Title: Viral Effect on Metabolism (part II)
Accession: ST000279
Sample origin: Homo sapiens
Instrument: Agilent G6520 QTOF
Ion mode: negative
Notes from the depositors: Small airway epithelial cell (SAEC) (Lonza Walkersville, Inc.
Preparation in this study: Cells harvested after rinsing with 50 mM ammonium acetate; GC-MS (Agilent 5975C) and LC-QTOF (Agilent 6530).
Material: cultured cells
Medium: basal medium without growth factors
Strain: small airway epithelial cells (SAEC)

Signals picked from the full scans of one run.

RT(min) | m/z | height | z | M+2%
2.42 | 213.185 | 2.0e3 | - | -
2.42 | 963.001 | 2.0e3 | - | -
2.42 | 323.220 | 1.9e3 | - | -
2.42 | 271.025 | 1.9e3 | - | -
2.42 | 1010.026 | 1.9e3 | - | -
2.42 | 1148.205 | 1.8e3 | - | -
2.42 | 293.181 | 1.8e3 | - | -
2.42 | 1022.061 | 1.8e3 | - | -
2.42 | 311.293 | 1.8e3 | - | -
2.42 | 312.987 | 1.7e3 | - | -
2.44 | 116.928 | 1.0e4 | - | -
2.44 | 116.961 | 5.4e3 | - | -
2.44 | 171.138 | 4.7e3 | 1 | -
2.44 | 188.939 | 3.3e3 | - | -
2.44 | 337.235 | 3.1e3 | - | -
2.44 | 267.232 | 3.0e3 | - | -
2.44 | 271.156 | 2.3e3 | - | -
2.44 | 248.176 | 2.2e3 | - | -
2.45 | 235.181 | 2.1e4 | - | -
2.45 | 233.154 | 1.9e4 | - | -
2.45 | 461.305 | 3.1e3 | - | -
2.47 | 894.944 | 7.6e3 | 1 | -
2.47 | 844.947 | 6.7e3 | 1 | -
2.47 | 944.941 | 4.0e3 | 1 | -
2.49 | 794.949 | 7.4e3 | 1 | -
2.49 | 194.905 | 3.9e3 | 1 | -
2.49 | 433.293 | 2.5e3 | - | -
2.50 | 744.952 | 5.3e3 | 1 | -
2.54 | 694.955 | 3.8e3 | 1 | -
2.57 | 644.957 | 3.3e3 | - | -
2.59 | 594.961 | 3.0e3 | - | -
2.59 | 530.965 | 2.0e3 | - | -
2.62 | 480.969 | 1.8e3 | - | -
2.65 | 285.045 | 3.5e3 | 1 | -
2.65 | 544.964 | 3.0e3 | - | -
2.65 | 194.936 | 1.9e3 | - | -
2.67 | 882.996 | 2.6e3 | - | -
2.67 | 444.971 | 2.5e3 | - | -
2.69 | 794.948 | 3.3e3 | - | -
2.69 | 494.968 | 2.4e3 | - | -
2.70 | 280.984 | 3.5e3 | - | -
2.70 | 430.974 | 2.3e3 | - | -
2.70 | 365.266 | 2.0e3 | - | -
2.72 | 744.951 | 2.8e3 | 1 | -
2.72 | 394.974 | 2.1e3 | - | -
2.74 | 225.080 | 2.1e3 | - | -
2.74 | 263.044 | 1.8e3 | - | -
2.77 | 207.069 | 5.3e4 | - | -
2.77 | 380.975 | 2.4e3 | - | -
2.79 | 253.073 | 2.5e3 | - | -
2.80 | 330.979 | 3.5e3 | - | -
2.80 | 691.975 | 1.8e3 | - | -
2.82 | 1176.235 | 9.8e3 | 1 | -
2.82 | 253.217 | 7.3e3 | 1 | -
2.82 | 1034.991 | 5.3e3 | - | -
2.82 | 269.247 | 3.2e3 | - | -
2.82 | 279.231 | 2.7e3 | - | -
2.82 | 261.057 | 2.2e3 | - | -
2.90 | 344.982 | 1.8e3 | - | -
2.97 | 248.973 | 2.0e4 | - | -
2.99 | 230.988 | 4.0e3 | 1 | -
2.99 | 180.990 | 3.4e3 | - | -
2.99 | 274.053 | 1.8e3 | - | -
3.00 | 395.246 | 2.5e3 | 1 | -
3.02 | 421.225 | 6.7e3 | 1 | -
3.02 | 351.222 | 3.5e3 | 1 | -
3.02 | 430.976 | 2.6e3 | - | -
3.02 | 381.232 | 2.5e3 | - | -
3.02 | 439.272 | 2.2e3 | 1 | -
3.02 | 321.211 | 1.8e3 | - | -
3.04 | 285.100 | 1.0e4 | - | -
3.04 | 347.011 | 2.0e3 | - | -
3.04 | 425.258 | 1.8e3 | 1 | -
3.09 | 307.194 | 4.8e3 | 1 | -
3.09 | 377.235 | 2.7e3 | - | -
3.09 | 271.084 | 2.2e3 | - | -
3.09 | 263.041 | 1.9e3 | - | -
3.12 | 323.196 | 2.3e3 | - | -
3.14 | 367.217 | 2.0e3 | - | -
3.15 | 293.179 | 6.9e3 | 1 | -
3.17 | 141.016 | 1.0e4 | - | -
3.17 | 253.020 | 1.9e3 | - | -
3.19 | 208.071 | 7.7e3 | - | -
3.19 | 307.009 | 1.7e3 | - | -
3.20 | 349.204 | 7.2e3 | 1 | -
3.20 | 353.202 | 2.0e3 | - | -
3.20 | 325.021 | 1.8e3 | - | -
3.22 | 279.163 | 2.8e3 | - | -
3.24 | 430.973 | 1.8e3 | - | -
3.25 | 286.102 | 1.9e3 | - | -
3.27 | 339.199 | 3.9e3 | 1 | -
3.27 | 130.992 | 3.3e3 | - | -
3.27 | 250.144 | 2.3e3 | - | -
3.29 | 265.147 | 1.0e4 | 1 | 7
3.29 | 215.035 | 1.7e3 | - | -
3.30 | 367.357 | 2.4e3 | 1 | -
3.30 | 183.008 | 2.3e3 | - | -
3.32 | 283.067 | 4.0e3 | 1 | -
3.34 | 325.184 | 1.1e4 | 1 | 10
3.34 | 193.053 | 6.3e3 | - | -
3.34 | 59.014 | 5.7e3 | - | -
3.37 | 341.108 | 3.8e3 | - | -
3.39 | 209.068 | 4.7e3 | - | -
3.42 | 339.326 | 1.9e3 | - | -
3.44 | 311.168 | 8.2e3 | - | -
3.49 | 285.111 | 1.2e4 | - | -
3.49 | 171.147 | 1.9e3 | - | -
3.49 | 248.060 | 1.8e3 | - | -
3.50 | 119.027 | 6.3e3 | - | -
3.50 | 235.190 | 2.0e3 | - | -
3.50 | 143.114 | 1.8e3 | - | -
3.52 | 59.018 | 4.0e3 | - | -
3.52 | 297.163 | 3.1e3 | - | -
3.54 | 233.055 | 6.7e3 | - | -
3.54 | 285.056 | 3.2e3 | - | -
3.54 | 271.094 | 2.5e3 | - | -
3.54 | 225.090 | 2.1e3 | - | -
3.55 | 175.051 | 9.6e4 | 1 | 5
3.55 | 247.057 | 1.2e4 | - | -
3.55 | 209.077 | 5.4e3 | - | -
3.60 | 341.108 | 4.1e3 | - | -
3.60 | 337.235 | 2.6e3 | - | -
3.62 | 248.973 | 1.9e4 | - | -
3.64 | 209.068 | 5.0e3 | - | -
3.65 | 134.047 | 7.0e3 | - | -
3.67 | 208.071 | 8.3e3 | - | -
3.67 | 377.084 | 2.0e3 | - | -
3.69 | 249.025 | 5.7e3 | - | -
3.69 | 285.045 | 3.5e3 | - | -
3.72 | 247.047 | 1.2e4 | - | -
3.80 | 283.264 | 2.1e5 | 1 | 2
3.80 | 379.251 | 2.9e3 | 1 | 23
3.82 | 280.984 | 3.2e3 | - | -
3.82 | 253.073 | 2.4e3 | - | -
3.82 | 365.265 | 1.9e3 | 1 | -
3.85 | 251.095 | 4.5e3 | 1 | -
3.92 | 269.248 | 7.2e3 | 1 | -
3.92 | 281.248 | 6.4e3 | 1 | -
3.94 | 249.028 | 4.8e3 | - | -
3.99 | 241.073 | 9.2e3 | 1 | -
3.99 | 230.988 | 3.5e3 | - | -
4.04 | 130.993 | 3.5e3 | - | -
4.04 | 394.974 | 1.8e3 | - | -
4.05 | 255.233 | 1.6e5 | 1 | 2
4.05 | 207.069 | 5.5e4 | - | -
4.05 | 351.224 | 2.6e3 | 1 | -
4.09 | 325.019 | 2.4e3 | 1 | -
4.09 | 351.220 | 2.1e3 | 1 | -
4.14 | 249.030 | 4.8e3 | - | -
4.15 | 225.080 | 2.0e3 | - | -
4.15 | 121.030 | 1.8e3 | - | -
4.17 | 285.043 | 2.9e3 | - | -
4.20 | 241.217 | 7.2e3 | 1 | -
4.22 | 263.045 | 2.0e3 | - | -
4.24 | 116.072 | 2.1e3 | - | -
4.27 | 248.972 | 2.2e4 | - | -
4.27 | 249.028 | 6.4e3 | - | -
4.37 | 286.102 | 2.2e3 | - | -
4.39 | 227.201 | 1.4e4 | 1 | 3
4.50 | 285.100 | 1.1e4 | - | -
4.52 | 313.217 | 1.1e4 | 1 | -
4.59 | 325.024 | 2.0e3 | 1 | -
4.64 | 225.080 | 1.9e3 | - | -
4.65 | 263.040 | 2.0e3 | - | -
4.67 | 301.216 | 3.8e3 | 1 | -
4.70 | 303.232 | 6.3e3 | 1 | 8
4.77 | 494.968 | 1.8e3 | - | -
4.79 | 794.949 | 2.3e3 | - | -
4.80 | 299.201 | 1.5e4 | 1 | -
4.82 | 199.170 | 6.7e3 | 1 | -
4.82 | 235.181 | 2.2e3 | - | -
4.90 | 330.980 | 2.6e3 | - | -
4.94 | 430.974 | 1.7e3 | - | -
5.04 | 705.991 | 6.1e3 | - | -
5.04 | 940.001 | 5.8e3 | 1 | -
5.04 | 806.987 | 5.8e3 | 1 | -
5.04 | 347.011 | 1.8e3 | - | -
5.12 | 844.946 | 2.1e3 | 1 | -
5.30 | 237.082 | 2.2e3 | - | -
5.39 | 380.975 | 2.1e3 | - | -
5.42 | 248.051 | 1.8e3 | - | -
5.45 | 171.139 | 4.0e3 | - | -
5.49 | 230.988 | 3.7e3 | - | -
5.52 | 280.984 | 3.1e3 | - | -
5.52 | 263.041 | 2.0e3 | - | -
5.54 | 249.027 | 6.7e3 | - | -
5.59 | 274.053 | 2.4e3 | - | -
5.59 | 248.049 | 1.8e3 | - | -
5.64 | 208.934 | 1.9e3 | - | -
5.70 | 325.020 | 2.7e3 | - | -
5.72 | 339.033 | 2.1e3 | - | -
5.77 | 157.123 | 8.3e3 | 1 | -
5.77 | 263.045 | 1.8e3 | - | -
5.79 | 194.937 | 1.8e3 | - | -
5.85 | 982.992 | 7.0e4 | 1 | 3
5.85 | 955.971 | 1.3e4 | 1 | 36
5.85 | 1176.236 | 1.0e4 | 1 | 8
5.85 | 940.000 | 7.9e3 | 1 | -
5.85 | 1034.990 | 5.3e3 | - | -
5.85 | 269.247 | 2.4e3 | - | -
5.85 | 325.184 | 2.0e3 | 1 | -
5.85 | 261.057 | 2.0e3 | - | -
5.85 | 311.168 | 1.9e3 | - | -
6.04 | 232.924 | 2.7e3 | - | -
6.05 | 211.064 | 1.8e3 | - | -
6.10 | 143.107 | 7.7e3 | - | -
6.17 | 263.043 | 1.9e3 | - | -
6.19 | 175.043 | 9.8e4 | - | -
6.20 | 263.040 | 1.8e3 | - | -
6.35 | 271.084 | 2.7e3 | - | -
6.40 | 193.054 | 7.2e3 | - | -
6.42 | 233.045 | 8.2e3 | - | -
6.49 | 129.091 | 2.1e3 | - | -
6.50 | 61.989 | 3.1e3 | - | -
6.52 | 263.039 | 1.9e3 | - | -
6.59 | 225.080 | 2.4e3 | - | -
6.67 | 247.053 | 8.0e3 | - | -
6.69 | 177.042 | 5.2e3 | - | -
6.87 | 176.045 | 1.2e4 | - | -
6.87 | 115.076 | 4.3e3 | - | -
6.97 | 263.042 | 2.0e3 | - | -
7.02 | 180.993 | 2.4e3 | - | -
7.05 | 194.937 | 1.8e3 | - | -
7.10 | 243.178 | 2.3e3 | - | -
7.12 | 215.036 | 1.8e3 | - | -
7.12 | 275.105 | 1.8e3 | - | -
7.17 | 242.176 | 1.2e4 | - | -
7.27 | 544.965 | 1.8e3 | - | -
7.44 | 339.032 | 1.8e3 | - | -
7.60 | 225.080 | 2.3e3 | - | -
7.60 | 228.160 | 1.9e3 | - | -
7.69 | 121.030 | 3.8e3 | 1 | -
7.92 | 444.971 | 1.8e3 | - | -
8.00 | 274.055 | 2.1e3 | - | -
8.17 | 271.083 | 2.2e3 | - | -
8.37 | 230.988 | 3.3e3 | - | -
8.42 | 180.991 | 2.9e3 | - | -
8.50 | 433.294 | 1.8e3 | - | -
8.57 | 330.980 | 2.3e3 | - | -
8.70 | 249.028 | 6.6e3 | - | -
8.70 | 339.032 | 2.7e3 | - | -
8.74 | 247.047 | 1.3e4 | 1 | -
8.74 | 233.001 | 2.7e3 | - | -
8.75 | 274.053 | 3.1e3 | - | -
8.75 | 261.057 | 2.0e3 | - | -
8.75 | 345.089 | 1.8e3 | - | -
8.79 | 139.999 | 2.4e3 | - | -
8.80 | 325.020 | 3.4e3 | - | -
9.05 | 235.181 | 1.8e3 | - | -
9.15 | 280.984 | 2.6e3 | - | -
9.34 | 337.234 | 1.8e3 | - | -
9.47 | 271.084 | 2.2e3 | - | -
9.72 | 249.030 | 5.5e3 | - | -
9.74 | 237.091 | 1.5e4 | 1 | -
9.79 | 128.035 | 3.1e3 | - | -
9.80 | 437.088 | 2.1e3 | - | -
10.15 | 230.988 | 2.9e3 | - | -
10.15 | 407.279 | 1.8e3 | - | -
10.30 | 325.019 | 2.6e3 | 1 | -
10.42 | 235.181 | 1.8e3 | - | -
10.72 | 280.983 | 2.2e3 | - | -
10.74 | 194.938 | 1.8e3 | - | -
10.79 | 98.952 | 1.7e3 | - | -
10.84 | 255.027 | 2.6e3 | - | -
10.85 | 230.988 | 2.6e3 | - | -
11.00 | 194.939 | 1.9e3 | - | -
11.07 | 244.905 | 1.9e3 | - | -
11.14 | 59.014 | 6.0e3 | - | -
11.14 | 257.045 | 1.9e3 | - | -
11.15 | 176.983 | 3.5e3 | - | -
11.20 | 228.931 | 2.3e3 | - | -
11.24 | 141.016 | 1.4e4 | - | -
11.25 | 204.913 | 5.8e3 | - | -
11.27 | 188.939 | 1.1e4 | - | -
11.32 | 294.903 | 2.2e3 | - | -
11.34 | 156.954 | 1.8e3 | - | -
11.37 | 116.963 | 4.4e3 | - | -
11.39 | 980.017 | 2.8e5 | 1 | -
11.39 | 982.996 | 2.4e4 | 1 | -
11.40 | 285.045 | 2.4e3 | - | -
11.50 | 122.967 | 8.3e3 | - | -
11.82 | 285.047 | 2.1e3 | - | -
11.85 | 194.939 | 1.9e3 | - | -
12.00 | 470.254 | 1.7e3 | - | -
12.12 | 473.283 | 1.9e3 | - | -
12.20 | 209.069 | 1.8e3 | - | -
12.27 | 180.992 | 1.8e3 | - | -
12.52 | 174.059 | 2.3e3 | - | -
12.52 | 274.053 | 2.2e3 | - | -
12.57 | 230.987 | 1.8e3 | - | -
12.65 | 138.941 | 4.4e3 | - | -
12.85 | 473.282 | 2.1e3 | - | -
13.15 | 562.034 | 1.1e4 | 1 | 6
13.17 | 540.053 | 5.3e4 | 1 | 5
13.17 | 662.100 | 3.9e4 | 1 | 7
13.17 | 578.009 | 6.6e3 | 1 | -
13.17 | 684.082 | 4.4e3 | 1 | -
13.19 | 285.096 | 2.6e3 | - | -
13.25 | 489.284 | 1.9e3 | - | -
13.30 | 249.027 | 3.1e3 | - | -
13.42 | 285.046 | 2.8e3 | - | -
13.44 | 416.269 | 3.9e3 | - | -
13.52 | 607.383 | 2.6e3 | - | -
13.54 | 202.054 | 2.1e3 | - | -
13.57 | 253.020 | 3.7e3 | - | -
13.57 | 249.022 | 3.1e3 | - | -
13.59 | 514.299 | 1.9e3 | - | -
13.80 | 249.028 | 3.2e3 | - | -
13.94 | 581.368 | 5.7e3 | - | -
14.02 | 459.310 | 2.7e3 | - | -
14.10 | 487.281 | 2.4e3 | - | -
14.17 | 514.300 | 2.2e3 | - | -
14.19 | 435.284 | 2.4e3 | - | -
14.27 | 473.286 | 1.9e3 | - | -
14.29 | 461.287 | 2.1e3 | - | -
14.35 | 61.989 | 1.9e3 | - | -
14.39 | 249.026 | 3.4e3 | - | -
14.62 | 274.053 | 2.0e3 | - | -
14.75 | 174.956 | 2.0e3 | - | -
14.82 | 249.025 | 3.0e3 | - | -
14.82 | 306.076 | 2.3e3 | 1 | -
14.85 | 461.284 | 1.8e3 | - | -
14.87 | 174.956 | 2.1e3 | - | -
15.03 | 487.282 | 1.8e3 | - | -
15.08 | 249.027 | 2.7e3 | 1 | -
15.15 | 171.138 | 1.8e3 | - | -
15.22 | 173.958 | 2.6e3 | - | -
15.27 | 136.937 | 4.3e3 | - | -
15.28 | 232.924 | 5.5e3 | - | -
15.28 | 339.033 | 1.9e3 | - | -
15.30 | 447.273 | 3.2e3 | - | -
15.33 | 249.027 | 2.6e3 | - | -
15.35 | 329.030 | 1.5e4 | 1 | -
15.37 | 351.012 | 2.9e3 | - | -
15.38 | 313.052 | 2.7e3 | - | -
15.43 | 344.005 | 2.6e3 | 1 | -
15.45 | 156.947 | 1.9e3 | - | -
15.48 | 247.048 | 3.4e3 | - | -
15.50 | 238.978 | 3.9e3 | - | -
15.50 | 130.993 | 2.8e3 | - | -
15.52 | 476.331 | 1.9e3 | - | -
15.55 | 187.098 | 2.3e3 | - | -
15.55 | 461.288 | 1.9e3 | - | -
15.63 | 117.019 | 1.0e4 | 1 | -
15.63 | 152.046 | 2.4e3 | - | -
15.65 | 133.014 | 7.2e4 | 1 | 2
15.65 | 115.004 | 1.8e4 | 1 | -
15.65 | 71.014 | 3.6e3 | - | -
15.65 | 236.988 | 2.2e3 | - | -
15.67 | 188.980 | 4.6e3 | - | -
15.72 | 542.068 | 3.7e3 | 1 | -
15.82 | 229.012 | 1.0e4 | - | -
15.87 | 806.124 | 6.1e3 | 1 | 12
15.87 | 247.050 | 2.3e3 | - | -
15.88 | 784.148 | 4.2e4 | 1 | 9
15.88 | 96.970 | 5.1e3 | - | -
15.88 | 698.121 | 3.5e3 | 1 | -
15.88 | 391.571 | 3.3e3 | 2 | -
15.88 | 138.980 | 2.8e3 | - | -
15.88 | 822.103 | 2.2e3 | 1 | 21
15.92 | 265.042 | 3.9e4 | - | -
15.92 | 264.040 | 2.9e3 | - | -
15.93 | 259.022 | 2.5e4 | 1 | -
15.93 | 289.032 | 1.7e4 | - | -
15.95 | 363.010 | 2.7e3 | - | -
15.95 | 356.990 | 2.4e3 | - | -
15.98 | 118.942 | 4.9e3 | - | -
15.98 | 134.916 | 2.6e3 | - | -
15.98 | 368.060 | 2.5e3 | - | -
16.00 | 290.036 | 1.8e3 | - | -
16.03 | 288.949 | 4.9e3 | - | -
16.03 | 198.954 | 2.4e3 | - | -
16.03 | 297.058 | 1.8e3 | - | -
16.05 | 982.017 | 1.3e4 | - | -
16.05 | 1176.234 | 4.4e3 | 1 | -
16.05 | 983.997 | 4.1e3 | - | -
16.05 | 664.116 | 2.8e3 | 1 | -
16.05 | 253.217 | 1.8e3 | - | -
16.13 | 247.056 | 1.9e3 | - | -
16.28 | 346.055 | 3.8e3 | - | -
16.33 | 143.011 | 3.1e3 | - | -
16.37 | 121.030 | 6.9e5 | 1 | 1
16.37 | 187.001 | 1.5e4 | 1 | -
16.37 | 353.027 | 1.2e4 | 1 | 5
16.38 | 165.019 | 7.3e5 | 1 | 1
16.38 | 77.040 | 4.4e4 | 1 | -
16.38 | 285.099 | 2.4e3 | - | -
16.38 | 369.001 | 2.2e3 | - | -
16.40 | 202.975 | 5.4e3 | 1 | -
16.70 | 232.923 | 2.5e3 | - | -
16.83 | 181.011 | 2.2e3 | - | -
16.98 | 390.253 | 3.7e3 | - | -
17.02 | 284.267 | 1.8e3 | - | -
17.07 | 416.269 | 2.7e3 | - | -
17.15 | 364.237 | 1.8e3 | - | -
17.17 | 362.049 | 1.5e4 | 1 | 3
17.17 | 194.938 | 2.3e3 | - | -
17.20 | 194.906 | 2.4e3 | - | -
17.20 | 384.031 | 2.1e3 | - | -
17.25 | 434.296 | 5.0e3 | - | -
